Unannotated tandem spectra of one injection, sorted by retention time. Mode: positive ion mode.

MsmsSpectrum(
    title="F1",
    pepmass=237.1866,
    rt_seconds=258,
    moz=np.array([105.0924,196.8038,214.0006,237.1866]),
    int=np.array([12,12,15,999])
)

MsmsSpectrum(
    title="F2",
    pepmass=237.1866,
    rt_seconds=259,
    moz=np.array([86.1134,121.0578,125.0135,139.1180,157.0861,172.8550,177.2177,179.0243,193.2229,195.8916,201.0923,209.1465,209.8605,219.1172]),
    int=np.array([958,68,76,92,119,59,142,71,123,255,171,163,60,999])
)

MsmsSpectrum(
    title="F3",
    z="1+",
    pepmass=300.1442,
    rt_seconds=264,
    moz=np.array([56.9758,109.0466,122.9919,168.1222,240.0739,241.2269,242.0304,253.2803,254.2383,255.2032,264.0847,272.0361,281.6929,283.2307]),
    int=np.array([74,229,72,148,302,131,466,131,161,83,288,107,999,717])
)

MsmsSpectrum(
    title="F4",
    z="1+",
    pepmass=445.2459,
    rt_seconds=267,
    moz=np.array([253.1695,315.0652,333.0670,343.1289,360.0988,362.9450,385.0432,387.0255,389.2586,401.1673,408.9743,426.4652,427.2198,428.9686]),
    int=np.array([57,54,77,58,85,151,175,221,63,58,152,104,455,999])
)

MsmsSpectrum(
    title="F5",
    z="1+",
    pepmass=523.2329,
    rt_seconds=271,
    moz=np.array([357.1121,423.1128,425.2516,437.7334,438.8234,441.1425,447.4456,463.2135,465.2384,479.1768,485.2879,486.9750,504.9404,506.1493]),
    int=np.array([190,172,184,328,276,341,627,805,927,220,188,272,999,203])
)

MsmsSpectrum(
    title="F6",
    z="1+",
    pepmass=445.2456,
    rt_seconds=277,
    moz=np.array([234.1571,315.0966,325.6856,333.1933,337.9276,351.7783,363.0248,371.0328,385.0608,387.1954,400.9673,402.4349,427.2900,429.0523]),
    int=np.array([116,94,63,181,79,87,130,103,258,84,89,63,516,999])
)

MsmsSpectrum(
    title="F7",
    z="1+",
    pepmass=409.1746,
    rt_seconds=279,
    moz=np.array([133.1183,239.0332,283.2497,323.9687,326.8444,348.8926,350.0261,351.0549,363.2968,364.7044,373.2729,390.3805,391.3056,392.2628]),
    int=np.array([137,131,234,185,317,607,122,276,119,227,149,480,999,157])
)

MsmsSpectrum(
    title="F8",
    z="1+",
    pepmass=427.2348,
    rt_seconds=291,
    moz=np.array([128.9793,185.1515,203.0496,269.1488,287.2787,297.1812,315.1933,328.9725,334.0257,345.0369,390.9995,409.1752,410.3128,427.2289]),
    int=np.array([168,484,184,445,88,200,999,66,205,66,59,531,422,133])
)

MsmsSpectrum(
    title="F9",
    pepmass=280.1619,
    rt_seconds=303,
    moz=np.array([149.1356,150.1279,163.2102,164.1422,182.2357,184.1963,205.0712,206.0765,209.2574,244.2542,245.2262,261.3170,262.2383,263.2425]),
    int=np.array([86,79,38,47,32,35,179,445,33,414,388,76,968,999])
)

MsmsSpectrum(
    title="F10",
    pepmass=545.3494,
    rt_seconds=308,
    moz=np.array([249.7980,459.9811,462.9197,464.0131,478.1201,485.0125,486.2483,487.2475,488.2122,489.2030,500.7899,527.1899,536.1895,536.9080]),
    int=np.array([444,253,290,182,424,999,226,407,212,227,295,952,689,186])
)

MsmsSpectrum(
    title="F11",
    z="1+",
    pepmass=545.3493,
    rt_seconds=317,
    moz=np.array([249.9246,318.3165,344.9695,425.0851,444.5374,462.7957,478.2563,485.1372,487.1365,488.1124,500.8687,509.1776,526.8470,527.6512]),
    int=np.array([506,144,233,179,184,343,999,400,360,154,171,194,734,156])
)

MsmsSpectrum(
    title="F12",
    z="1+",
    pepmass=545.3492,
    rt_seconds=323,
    moz=np.array([250.0587,425.1775,444.6861,445.7829,459.4299,460.1087,463.0736,485.1318,486.5821,487.2083,503.0534,526.7044,527.3705,537.2593]),
    int=np.array([312,564,541,302,498,427,366,999,309,435,270,529,675,255])
)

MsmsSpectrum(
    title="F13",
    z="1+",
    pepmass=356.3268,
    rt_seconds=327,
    moz=np.array([103.1120,128.9533,146.1602,180.9771,222.0241,248.0023,318.2390,321.1649,323.1003]),
    int=np.array([124,401,137,179,144,156,999,135,132])
)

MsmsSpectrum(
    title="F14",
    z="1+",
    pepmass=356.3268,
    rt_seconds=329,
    moz=np.array([181.0020,255.2171,292.2637,297.0513,298.0865,300.3427,311.2450,315.0063,318.2114,320.2341,337.3800,338.2610,339.0467,341.0364]),
    int=np.array([226,304,240,389,320,219,247,206,999,381,219,683,614,230])
)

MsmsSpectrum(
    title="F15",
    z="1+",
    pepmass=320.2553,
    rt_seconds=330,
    moz=np.array([238.9509,259.8911,261.0098,263.0113,264.0246,274.2646,278.1703,284.2435,285.2638,301.3144,302.2469,303.2349]),
    int=np.array([17,21,16,999,786,11,30,11,20,46,45,23])
)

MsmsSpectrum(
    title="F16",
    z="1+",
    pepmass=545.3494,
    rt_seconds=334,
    moz=np.array([218.2015,421.4404,444.9518,445.9012,460.1476,484.7971,485.5575,487.0770,489.2584,501.0038,526.2996,527.2574,528.4686,535.9255]),
    int=np.array([132,137,211,187,239,999,152,708,250,234,447,452,258,180])
)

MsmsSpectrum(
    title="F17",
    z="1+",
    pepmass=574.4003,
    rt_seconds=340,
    moz=np.array([100.8885,118.0170,122.1511,123.1573,133.0858,214.1173,271.2256,309.9916,323.4017,464.9041,466.5405,528.7338]),
    int=np.array([227,275,209,250,999,251,224,249,219,324,208,241])
)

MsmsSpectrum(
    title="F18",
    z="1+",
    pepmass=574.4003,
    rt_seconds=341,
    moz=np.array([416.1142,466.6969,487.3295,488.3157,489.1711,514.1482,515.2585,520.3554,524.9372,529.7220,539.2267,555.4545,556.3881,557.3648]),
    int=np.array([35,40,89,121,32,34,37,51,43,35,35,95,999,416])
)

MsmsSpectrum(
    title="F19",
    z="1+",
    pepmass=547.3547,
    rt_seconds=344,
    moz=np.array([263.3013,487.3163,488.3783,489.2476,503.3356,511.4341,512.6115,515.2075,528.5114,529.4031,530.4528,531.3424,538.1972,538.9755]),
    int=np.array([58,309,66,65,74,116,55,66,162,999,762,60,942,218])
)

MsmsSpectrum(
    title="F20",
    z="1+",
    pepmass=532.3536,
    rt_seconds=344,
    moz=np.array([319.1089,375.1718,431.2343,487.2968,532.3549]),
    int=np.array([41,999,853,328,58])
)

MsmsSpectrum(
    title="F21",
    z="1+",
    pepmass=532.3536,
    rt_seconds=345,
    moz=np.array([375.1128,431.1890,487.2545,487.9777,515.3122]),
    int=np.array([13,252,999,24,22])
)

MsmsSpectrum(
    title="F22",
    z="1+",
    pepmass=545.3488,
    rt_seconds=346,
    moz=np.array([184.2030,185.1521,364.8243,460.2199,463.1115,485.0285,486.0970,487.4511,500.6827,503.3114,526.4124,527.4161,528.4232,529.4294]),
    int=np.array([66,59,73,54,71,262,56,98,68,90,999,383,94,61])
)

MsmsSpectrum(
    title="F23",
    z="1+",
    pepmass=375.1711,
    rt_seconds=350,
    moz=np.array([263.0468,319.1093,375.1721]),
    int=np.array([490,999,630])
)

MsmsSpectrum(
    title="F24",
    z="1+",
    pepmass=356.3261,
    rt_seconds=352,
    moz=np.array([257.1704,265.1087,266.2520,267.1056,274.2233,279.2063,296.2265,304.2838,310.2171,311.2864,314.0764,318.3415,319.3503,339.3274]),
    int=np.array([263,676,385,397,453,367,365,323,486,571,755,635,999,643])
)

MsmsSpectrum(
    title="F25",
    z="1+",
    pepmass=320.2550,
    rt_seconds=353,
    moz=np.array([263.0378,264.0277,302.3681]),
    int=np.array([999,371,22])
)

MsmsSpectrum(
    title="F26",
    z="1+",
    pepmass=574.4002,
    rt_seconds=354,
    moz=np.array([92.9012,95.1113,95.9043,149.0137,219.9100,230.2725,375.1633,375.3681,376.1728,498.0705,543.4604]),
    int=np.array([799,788,714,780,811,998,999,697,961,811,752])
)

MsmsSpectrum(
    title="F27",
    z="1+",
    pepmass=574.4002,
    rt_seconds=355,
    moz=np.array([466.5515,481.0505,482.0764,487.1733,488.2722,489.2256,514.2198,515.2065,516.1760,538.2050,555.4474,556.4149,557.4659,562.7071]),
    int=np.array([120,526,190,281,414,92,261,131,98,105,209,999,215,109])
)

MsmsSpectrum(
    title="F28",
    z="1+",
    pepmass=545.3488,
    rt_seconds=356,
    moz=np.array([184.0385,185.2176,186.1154,422.4034,435.2259,488.5835,489.2287,501.5703,524.5491,525.5414,526.3693,527.4039,528.1169,529.2585]),
    int=np.array([259,102,43,54,64,68,60,48,59,70,999,587,106,46])
)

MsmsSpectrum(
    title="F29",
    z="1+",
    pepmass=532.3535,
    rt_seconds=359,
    moz=np.array([319.1092,375.1717,431.2340,487.2966,532.3551]),
    int=np.array([42,999,858,313,51])
)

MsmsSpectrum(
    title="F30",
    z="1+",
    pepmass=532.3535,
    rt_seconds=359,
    moz=np.array([375.1755,431.2065,487.2793,487.9651,515.3738]),
    int=np.array([10,233,999,26,27])
)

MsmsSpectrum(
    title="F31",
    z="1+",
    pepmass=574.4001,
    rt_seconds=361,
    moz=np.array([466.7960,472.3423,473.0901,480.9924,481.8133,487.4187,488.3941,514.2944,516.2933,555.5525,556.4443,557.4788,565.1860,565.8562]),
    int=np.array([22,68,49,999,182,23,92,28,27,23,42,19,34,16])
)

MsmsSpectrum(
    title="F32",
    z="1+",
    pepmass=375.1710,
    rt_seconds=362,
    moz=np.array([263.0465,319.1089,375.1718]),
    int=np.array([481,999,607])
)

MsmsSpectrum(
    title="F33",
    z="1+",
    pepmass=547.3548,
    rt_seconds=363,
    moz=np.array([462.1553,485.3481,486.2401,487.3503,488.4643,489.2504,491.2881,503.3859,515.2593,528.4418,529.3459,530.3434,538.1985,539.0207]),
    int=np.array([57,44,57,208,127,36,53,53,39,155,999,729,80,32])
)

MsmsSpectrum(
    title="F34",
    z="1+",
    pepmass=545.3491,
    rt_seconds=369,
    moz=np.array([184.1044,185.0789,460.2407,463.0818,478.3253,483.2129,484.3161,485.1939,487.3521,489.3181,503.5515,526.3968,527.3900,528.3935]),
    int=np.array([834,91,145,147,99,830,620,208,183,126,105,501,999,82])
)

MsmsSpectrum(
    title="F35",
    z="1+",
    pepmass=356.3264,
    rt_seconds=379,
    moz=np.array([116.0707,128.9529,165.0917,165.8817,227.1258,239.8082,266.9990,268.0000,271.3069,285.0097,286.0104,311.8333,320.2554,339.2343]),
    int=np.array([57,74,58,46,40,41,104,137,37,106,121,38,999,73])
)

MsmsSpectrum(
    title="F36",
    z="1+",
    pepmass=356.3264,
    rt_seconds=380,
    moz=np.array([227.1211,255.1387,268.0197,281.2248,296.0789,298.0769,299.0698,300.2052,309.2849,320.2275,321.2730,337.3037,338.2292,339.1903]),
    int=np.array([329,51,104,181,75,73,77,54,56,999,65,201,186,678])
)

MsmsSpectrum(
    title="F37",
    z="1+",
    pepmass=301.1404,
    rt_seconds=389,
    moz=np.array([198.1064,227.2328,240.1940,241.0258,245.0880,247.2949,255.1988,256.9171,265.2494,272.2621,282.2129,283.3305,284.2174]),
    int=np.array([53,66,271,111,157,64,75,63,198,69,279,999,124])
)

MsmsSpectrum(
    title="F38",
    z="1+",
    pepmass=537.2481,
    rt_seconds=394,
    moz=np.array([281.1843,282.2041,437.0093,437.8415,475.4262,476.4626,477.4246,478.5302,479.3514,504.1172,518.8412,520.0178,527.8889,528.5767]),
    int=np.array([43,24,999,164,23,30,67,56,103,72,63,259,51,63])
)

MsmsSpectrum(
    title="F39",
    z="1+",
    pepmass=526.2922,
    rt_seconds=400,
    moz=np.array([124.9985,181.0267,269.1940,293.2728,311.2310,385.2603,465.2716,467.2598,483.3216,508.2853,509.3333,526.2995]),
    int=np.array([12,54,18,11,25,267,14,48,12,796,16,999])
)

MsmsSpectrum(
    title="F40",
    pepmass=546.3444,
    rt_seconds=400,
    moz=np.array([104.1067,105.1100,124.9997,181.0258,184.0732,185.0767,186.0774,258.1105,485.2013,527.3321,528.3346,546.3452]),
    int=np.array([385,98,16,12,999,250,71,19,14,185,63,111])
)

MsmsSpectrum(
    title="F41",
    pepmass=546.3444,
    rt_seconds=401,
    moz=np.array([184.0533,185.0283,527.3036,528.2449]),
    int=np.array([221,59,999,119])
)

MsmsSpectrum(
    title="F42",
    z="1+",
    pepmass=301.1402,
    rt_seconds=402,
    moz=np.array([173.1632,184.9072,209.1918,227.2063,240.1320,241.9875,245.1080,265.2945,269.1840,280.3376,281.6916,282.3015,283.2851,284.2653]),
    int=np.array([117,80,121,93,264,100,167,261,134,79,136,572,999,84])
)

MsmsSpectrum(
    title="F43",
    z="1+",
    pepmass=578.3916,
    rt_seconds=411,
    moz=np.array([165.1161,184.1332,265.2468,279.1612,518.4293,519.3365,520.3350,521.1906,541.4944,542.6769,548.8467,559.4357,560.3853,561.3909]),
    int=np.array([18,23,14,16,20,24,999,36,28,17,18,150,131,15])
)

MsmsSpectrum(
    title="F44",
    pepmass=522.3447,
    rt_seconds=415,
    moz=np.array([104.1068,105.1099,167.9796,184.0733,185.0770,185.9905,186.0777,457.4051,461.2036,479.2137,485.3962,503.3338,503.5000,522.3438]),
    int=np.array([89,19,264,229,59,22,18,20,999,33,13,35,13,31])
)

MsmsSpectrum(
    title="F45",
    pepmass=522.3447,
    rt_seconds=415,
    moz=np.array([168.0098,184.0565,185.0695,186.0559,461.2020,485.4107,502.3699,503.4016,504.3503]),
    int=np.array([34,88,32,14,999,14,15,224,270])
)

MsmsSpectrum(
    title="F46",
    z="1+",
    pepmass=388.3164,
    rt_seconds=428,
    moz=np.array([115.0368,129.1160,175.1238,201.0550,229.9471,246.1284,277.9460,306.1893,340.1946,343.3782,346.1743,347.3249,370.2520,371.2198]),
    int=np.array([57,83,72,80,54,68,55,89,51,92,58,344,286,999])
)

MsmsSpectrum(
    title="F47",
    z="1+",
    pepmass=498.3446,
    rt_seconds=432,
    moz=np.array([104.0979,125.0522,184.0676,185.0720,186.0639,479.3433,480.3439,481.1225]),
    int=np.array([15,15,999,358,161,949,628,16])
)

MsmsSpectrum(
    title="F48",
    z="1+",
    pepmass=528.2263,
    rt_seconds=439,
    moz=np.array([241.1747,322.1528,377.0434,378.2119,387.2424,433.1743,448.2211,466.2258,469.2328,472.1166,484.2735,510.2612,511.3829,528.2214]),
    int=np.array([176,113,129,413,99,95,180,100,62,471,74,375,40,999])
)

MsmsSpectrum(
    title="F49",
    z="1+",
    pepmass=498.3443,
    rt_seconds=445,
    moz=np.array([184.1416,185.0823,186.0763,479.3358,480.1585]),
    int=np.array([284,89,13,999,199])
)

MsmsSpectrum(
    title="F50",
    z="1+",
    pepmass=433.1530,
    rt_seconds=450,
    moz=np.array([147.1222,159.1365,187.1895,193.0230,215.0871,223.0043,226.8974,244.9584,271.1609,279.0861,320.9906,335.1263,377.0244,377.6612]),
    int=np.array([13,25,16,15,118,88,16,121,62,273,301,402,999,21])
)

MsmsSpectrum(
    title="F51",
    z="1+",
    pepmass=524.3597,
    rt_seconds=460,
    moz=np.array([184.0826,185.0705,505.3857,506.2941]),
    int=np.array([227,62,999,162])
)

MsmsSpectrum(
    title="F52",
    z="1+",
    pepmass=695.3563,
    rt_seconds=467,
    moz=np.array([184.1858,443.0087,564.0601,592.9157,637.6182,648.5790,654.2950,656.9941,659.2265,660.3358,663.5590,676.0234,677.5691,678.6463]),
    int=np.array([180,316,117,190,220,96,96,170,999,400,111,116,173,97])
)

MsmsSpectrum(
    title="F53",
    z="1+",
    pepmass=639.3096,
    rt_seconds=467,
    moz=np.array([337.0237,338.0271,393.0865,394.0897,395.0914,470.1207,471.1229,525.1791,526.1837,527.1862,581.2441,582.2457,583.2485,639.3115]),
    int=np.array([39,31,56,92,71,28,28,37,168,304,27,357,999,161])
)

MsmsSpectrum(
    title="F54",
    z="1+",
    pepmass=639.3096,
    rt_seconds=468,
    moz=np.array([526.1813,527.1745,581.4620,582.3141,583.1913]),
    int=np.array([27,13,159,999,412])
)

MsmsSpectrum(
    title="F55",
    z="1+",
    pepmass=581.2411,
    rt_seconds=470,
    moz=np.array([147.1173,189.1643,239.0474,295.1100,337.0244,338.0277,393.0872,394.0904,413.0556,469.1188,470.1219,525.1813,526.1848,581.2438]),
    int=np.array([71,21,74,40,388,37,543,75,15,227,46,917,222,999])
)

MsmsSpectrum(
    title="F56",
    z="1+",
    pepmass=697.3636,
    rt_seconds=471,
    moz=np.array([110.9432,143.1532,164.0012,184.0736,225.0786,254.3134,325.2104,468.9397,469.0907,509.1017,581.2431,608.4257,610.2444,659.2853]),
    int=np.array([207,206,251,610,284,233,999,216,241,241,226,223,250,921])
)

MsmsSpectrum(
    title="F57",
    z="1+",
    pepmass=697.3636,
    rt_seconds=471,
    moz=np.array([184.0452,325.2446,416.4105,573.3821,636.3435,637.3466,638.3535,639.3086,641.3517,659.3974,660.3478,661.4294,679.4667,688.4078]),
    int=np.array([125,177,75,90,135,999,243,251,314,592,266,117,148,373])
)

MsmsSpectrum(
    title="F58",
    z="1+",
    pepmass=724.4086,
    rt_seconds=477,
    moz=np.array([325.3146,326.3571,421.3179,637.5383,638.4907,639.3660,641.4764,663.2610,665.4677,666.2911,688.5078,706.5368,707.6333,724.4195]),
    int=np.array([787,178,161,268,888,352,160,436,226,237,326,999,402,677])
)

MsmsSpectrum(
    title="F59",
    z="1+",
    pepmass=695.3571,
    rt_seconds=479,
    moz=np.array([308.3021,429.3803,607.9477,610.2222,632.0248,634.2039,635.3996,637.4356,651.2759,659.3713,665.4912,676.4199,677.3903,678.4044]),
    int=np.array([999,408,473,811,409,747,783,562,684,695,689,401,809,900])
)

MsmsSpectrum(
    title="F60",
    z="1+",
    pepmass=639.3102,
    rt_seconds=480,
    moz=np.array([337.0250,338.0275,359.2168,361.2331,393.0868,394.0888,395.0912,471.1220,526.1814,527.1860,582.2450,583.2480,621.4412,639.3129]),
    int=np.array([25,26,59,40,40,86,62,23,136,288,219,999,24,132])
)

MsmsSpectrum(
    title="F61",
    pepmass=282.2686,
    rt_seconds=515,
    moz=np.array([135.0884,142.1143,151.1935,156.0901,163.1201,170.1504,184.1933,198.1801,212.1719,245.2729,246.2579,247.2220,264.2221,265.2088]),
    int=np.array([27,29,28,28,30,29,36,30,35,27,263,499,631,999])
)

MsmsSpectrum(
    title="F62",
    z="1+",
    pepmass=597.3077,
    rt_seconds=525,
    moz=np.array([319.2471,340.1544,341.2000,403.2985,404.3721,455.3252,497.4686,536.4175,538.2436,539.1752,560.6222,561.4069,578.5047,579.4868]),
    int=np.array([78,88,92,147,118,149,104,103,83,192,101,75,580,999])
)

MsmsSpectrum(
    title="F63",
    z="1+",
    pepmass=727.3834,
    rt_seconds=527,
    moz=np.array([573.4122,574.5818,575.5790,641.5426,642.3358,645.2242,666.3639,667.4528,668.8502,669.4919,691.5214,708.5825,709.5247,710.5845]),
    int=np.array([653,298,235,381,528,182,174,999,619,715,238,326,813,411])
)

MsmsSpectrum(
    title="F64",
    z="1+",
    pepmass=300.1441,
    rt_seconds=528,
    moz=np.array([125.1331,212.2520,214.9917,227.2608,234.1830,240.1056,242.0628,254.1795,259.2651,263.2690,270.0473,281.1954,282.7748,286.2131]),
    int=np.array([58,212,130,97,108,421,74,78,121,79,98,214,999,136])
)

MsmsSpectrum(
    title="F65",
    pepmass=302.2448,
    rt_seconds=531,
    moz=np.array([245.0788,302.2449]),
    int=np.array([23,999])
)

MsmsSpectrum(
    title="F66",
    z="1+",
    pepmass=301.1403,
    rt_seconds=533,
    moz=np.array([245.0782,301.1411]),
    int=np.array([11,999])
)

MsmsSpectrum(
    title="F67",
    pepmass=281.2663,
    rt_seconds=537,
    moz=np.array([142.1812,151.0886,165.1602,170.1205,179.1776,180.1762,184.1519,207.1063,240.0841,245.2435,246.2407,263.2456,264.2165,272.7177]),
    int=np.array([28,25,38,31,25,26,36,30,23,258,432,589,999,26])
)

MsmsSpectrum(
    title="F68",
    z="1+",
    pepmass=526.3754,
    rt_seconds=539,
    moz=np.array([184.1469,185.0870,507.4041,508.2357]),
    int=np.array([247,71,999,189])
)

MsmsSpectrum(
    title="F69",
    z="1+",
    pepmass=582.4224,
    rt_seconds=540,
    moz=np.array([104.1067,133.0859,184.0734,213.9192,248.9367,283.2631,312.0158,339.9697,368.1017,497.1804,519.3947,524.3704,526.1895,526.2604]),
    int=np.array([198,41,222,23,27,999,20,23,27,28,27,171,30,37])
)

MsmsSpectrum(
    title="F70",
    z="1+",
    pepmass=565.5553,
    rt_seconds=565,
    moz=np.array([247.2022,248.3013,249.2105,266.3236,279.2924,282.2755,283.2419,284.2595,453.2187,505.4439,509.2910,535.2102,547.3297,548.5045]),
    int=np.array([15,20,19,30,12,610,999,552,12,11,63,13,22,12])
)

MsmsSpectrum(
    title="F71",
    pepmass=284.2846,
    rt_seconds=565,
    moz=np.array([128.1644,136.1720,142.1585,149.1867,150.1982,156.1804,171.2219,184.2255,185.2084,199.2251,213.2678,248.2970,266.2848,267.2418]),
    int=np.array([24,19,19,20,28,21,22,20,24,28,29,628,999,30])
)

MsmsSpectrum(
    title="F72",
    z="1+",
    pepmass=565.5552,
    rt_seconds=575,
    moz=np.array([248.3099,282.3187,283.3053,284.2739,509.3284,547.7189]),
    int=np.array([20,554,999,519,15,11])
)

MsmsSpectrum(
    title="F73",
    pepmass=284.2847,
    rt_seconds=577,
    moz=np.array([114.1507,128.1338,150.1824,156.1898,157.1844,164.1892,171.2149,185.2339,199.2218,213.2131,227.2467,248.2631,266.2589,267.1687]),
    int=np.array([19,25,24,21,18,27,21,24,29,29,30,621,999,18])
)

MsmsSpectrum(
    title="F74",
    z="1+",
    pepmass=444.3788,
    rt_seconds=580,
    moz=np.array([107.1418,128.9535,140.8509,152.1693,164.9202,183.8051,242.8671,286.2337,300.1440,324.3241,325.3294,326.2425,384.2249]),
    int=np.array([286,999,254,235,495,270,257,271,731,382,904,407,465])
)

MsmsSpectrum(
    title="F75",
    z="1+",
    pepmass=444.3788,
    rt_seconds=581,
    moz=np.array([305.2696,323.6896,326.3132,359.0248,360.0687,384.2045,385.0421,386.2236,387.2182,400.0094,402.2444,408.4768,426.2775,427.3563]),
    int=np.array([367,241,521,386,522,802,280,999,391,341,311,502,912,747])
)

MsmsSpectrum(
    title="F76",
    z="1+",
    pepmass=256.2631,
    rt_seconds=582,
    moz=np.array([102.1044,149.1331,168.1061,170.1592,172.0901,196.0959,197.1381,210.2114,212.1809,217.9904,228.2632,238.1766,239.1641,256.2632]),
    int=np.array([86,27,20,67,18,69,71,17,16,18,17,127,122,999])
)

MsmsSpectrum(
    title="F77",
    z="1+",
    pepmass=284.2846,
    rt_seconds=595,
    moz=np.array([150.1874,157.1690,164.1280,170.1855,171.2087,192.2389,199.2284,213.2416,227.2360,247.2941,248.2768,249.2650,266.2980,267.2761]),
    int=np.array([22,20,30,20,20,22,28,26,29,26,593,89,999,154])
)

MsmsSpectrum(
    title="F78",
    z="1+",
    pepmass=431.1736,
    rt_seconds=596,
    moz=np.array([161.0386,178.9916,224.9736,243.1684,255.0734,279.1028,311.2577,312.3891,319.0314,320.8880,335.1396,375.0815,375.7081,413.2032]),
    int=np.array([746,171,380,47,31,55,265,42,438,86,150,999,34,100])
)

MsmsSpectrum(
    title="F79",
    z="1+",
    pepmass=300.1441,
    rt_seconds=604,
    moz=np.array([95.1172,171.0177,179.1173,183.8347,211.7805,218.0939,219.1257,226.2552,240.0322,241.1191,242.0517,243.2737,258.9584,283.1970]),
    int=np.array([243,302,171,517,220,386,230,343,877,453,204,234,229,999])
)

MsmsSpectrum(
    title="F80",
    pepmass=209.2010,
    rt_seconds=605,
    moz=np.array([121.1183,124.9014,135.1272,139.0466,148.9878,151.1059,152.1927,153.1997,167.0268,183.1421,191.0272]),
    int=np.array([11,11,11,147,999,18,32,24,444,12,954])
)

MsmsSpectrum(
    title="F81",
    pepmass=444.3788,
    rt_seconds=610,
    moz=np.array([108.8749,128.9533,144.9267,175.0023,208.1228,274.9081,300.1396,325.3299,388.1175]),
    int=np.array([259,999,254,476,237,357,272,779,781])
)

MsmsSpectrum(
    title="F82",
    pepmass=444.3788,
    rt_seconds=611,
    moz=np.array([285.0872,301.0294,325.3328,358.8323,359.7448,361.9769,381.0301,384.3356,385.8925,387.1053,388.2638,400.2618,426.2647,427.3569]),
    int=np.array([235,175,407,545,245,249,198,940,461,532,312,252,999,682])
)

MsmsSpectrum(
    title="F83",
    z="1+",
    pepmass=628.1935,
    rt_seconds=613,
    moz=np.array([184.0318,383.2666,415.3100,510.3792,543.0428,546.4926,566.7581,567.7333,568.4694,570.4233,584.2157,592.5837,610.3621,611.5435]),
    int=np.array([236,160,521,199,438,136,129,150,270,196,192,267,649,999])
)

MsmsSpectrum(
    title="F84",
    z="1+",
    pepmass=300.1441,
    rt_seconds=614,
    moz=np.array([106.0033,199.0739,201.2408,211.0635,225.1662,226.0198,240.0678,242.1485,255.8889,258.1224,259.1998,281.1861,282.3402,283.2870]),
    int=np.array([73,204,87,133,85,109,507,81,134,110,96,133,999,419])
)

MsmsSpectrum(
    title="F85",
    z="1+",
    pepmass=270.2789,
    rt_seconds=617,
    moz=np.array([102.1403,129.0213,167.0684,168.0938,172.1863,184.1334,210.0442,212.1398,215.0230,224.2524,228.1711,234.0071,252.2419,253.3057]),
    int=np.array([24,45,22,46,24,67,106,76,32,23,999,53,256,257])
)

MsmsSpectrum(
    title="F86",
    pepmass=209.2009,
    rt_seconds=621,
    moz=np.array([135.1324,139.1590,149.0035,166.9465,182.1089,190.0934,191.1067,191.9471]),
    int=np.array([14,155,999,545,146,35,929,14])
)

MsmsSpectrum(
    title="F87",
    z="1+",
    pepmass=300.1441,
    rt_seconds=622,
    moz=np.array([200.2111,204.1810,214.9091,216.2315,218.0102,228.2157,239.9895,242.2403,255.9258,258.0660,264.3109,272.3109,282.2155,283.1321]),
    int=np.array([286,225,159,100,157,116,255,365,555,184,458,194,878,999])
)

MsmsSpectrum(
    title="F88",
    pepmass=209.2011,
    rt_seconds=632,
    moz=np.array([99.0628,139.0555,149.0310,153.1684,166.1985,166.9865,173.1808,182.1798,190.9935,191.8905]),
    int=np.array([10,164,985,29,31,585,12,179,999,21])
)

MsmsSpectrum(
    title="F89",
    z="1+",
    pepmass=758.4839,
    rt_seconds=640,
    moz=np.array([281.0353,429.0703,503.1494,638.4658,672.9304,675.7219,676.8201,698.0731,699.5234,700.4407,714.1203,721.8746,740.3282,741.5036]),
    int=np.array([999,526,783,235,729,276,295,639,549,404,387,258,748,942])
)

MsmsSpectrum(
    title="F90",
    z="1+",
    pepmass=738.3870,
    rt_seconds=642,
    moz=np.array([302.1545,520.3882,548.3061,549.3378,617.6033,653.1519,655.9908,679.5056,680.5355,695.2354,702.3758,719.5354,720.5638,721.6319]),
    int=np.array([79,97,999,101,83,233,123,134,148,83,78,88,193,108])
)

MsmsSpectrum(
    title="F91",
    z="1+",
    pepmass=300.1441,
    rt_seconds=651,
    moz=np.array([168.1923,211.0345,215.0168,218.1543,225.0742,239.9394,243.0395,245.1966,254.1197,256.8143,281.1193,282.2866,283.2564,300.1471]),
    int=np.array([27,20,29,19,21,62,33,19,25,19,35,195,98,999])
)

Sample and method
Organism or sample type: Homo sapiens
Extract: modified Folch chloroform/methanol
Material: plasma
Method: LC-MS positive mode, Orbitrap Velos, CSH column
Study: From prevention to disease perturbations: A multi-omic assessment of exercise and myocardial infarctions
